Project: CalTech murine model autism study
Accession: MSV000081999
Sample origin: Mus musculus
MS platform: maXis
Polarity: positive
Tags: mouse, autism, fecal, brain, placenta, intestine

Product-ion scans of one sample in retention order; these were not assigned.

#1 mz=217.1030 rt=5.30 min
<m_z>217.103 207.044 193.007 187.077 174.989 158.052 155.971 150.966 147.021 146.985 145.096 134.943 130.065 115.961</m_z>
<intensity>100 8 11 5 9 10 7 8 11 10 7 10 11 9</intensity>

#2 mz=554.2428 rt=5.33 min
<m_z>554.245 551.886 536.237 531.549 519.231 518.226 500.214 494.051 452.092 402.928 314.145 277.165 229.124 195.092</m_z>
<intensity>100 6 16 6 6 27 7 7 6 6 5 5 6 5</intensity>

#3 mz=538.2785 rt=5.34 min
<m_z>538.284 520.277 510.016 509.962 507.509 502.263 498.498 478.082 377.200 372.076 341.083 313.161 186.078 148.001</m_z>
<intensity>100 12 13 11 36 22 31 11 9 10 11 9 10 41</intensity>

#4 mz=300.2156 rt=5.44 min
<m_z>300.218 298.307 295.195 285.124 283.267 262.009 257.003 241.138 202.824 196.172 171.034 139.111 104.988 85.027</m_z>
<intensity>100 5 6 7 6 5 6 8 6 6 6 11 8 15</intensity>

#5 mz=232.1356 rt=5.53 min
<m_z>224.040 216.115 215.111 185.171 174.952 171.112 154.931 153.976 147.986 128.138 109.102 76.021</m_z>
<intensity>45 52 43 30 26 29 22 29 25 100 41 42</intensity>

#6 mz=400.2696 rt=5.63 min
<m_z>400.267 389.197 387.125 382.200 319.903 298.900 297.008 227.975 186.088 184.070 179.137 119.084 85.030 79.056</m_z>
<intensity>100 19 12 9 9 17 10 12 8 11 9 13 13 16</intensity>

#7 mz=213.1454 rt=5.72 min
<m_z>213.142 200.078 195.121 191.968 187.122 173.970 151.094 132.956 131.086 130.086 114.079 111.079 108.918</m_z>
<intensity>100 5 13 5 8 6 5 9 8 9 5 5 5</intensity>

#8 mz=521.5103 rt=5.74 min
<m_z>500.256 498.487 475.259 451.922 408.025 392.338 367.972 358.074 319.098 307.045 264.106 175.148 132.106 129.067</m_z>
<intensity>19 100 17 12 13 12 13 13 12 16 13 13 12 20</intensity>

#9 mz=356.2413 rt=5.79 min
<m_z>356.246 324.990 308.981 308.091 295.081 284.177 279.870 277.055 244.929 176.965 167.027 143.105 135.117 86.029</m_z>
<intensity>100 12 12 16 11 14 16 12 11 14 13 15 38 12</intensity>

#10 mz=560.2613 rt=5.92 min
<m_z>560.260 558.229 557.698 557.246 554.250 552.649 542.257 525.229 524.241 388.242 285.973 273.128 253.138 186.987</m_z>
<intensity>100 7 4 11 4 6 9 4 5 4 4 4 11 5</intensity>

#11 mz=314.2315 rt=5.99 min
<m_z>314.233 312.131 299.137 297.125 265.961 255.153 255.111 239.065 227.117 199.122 183.090 144.103 97.059 85.027</m_z>
<intensity>100 4 5 20 4 5 36 4 22 6 5 8 4 29</intensity>

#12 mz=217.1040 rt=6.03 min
<m_z>217.104 203.066 195.014 177.022 159.063 159.008 155.975 140.994 133.956 133.926 133.069 118.922 113.962 98.974</m_z>
<intensity>100 6 6 6 6 8 9 11 6 11 11 5 6 6</intensity>
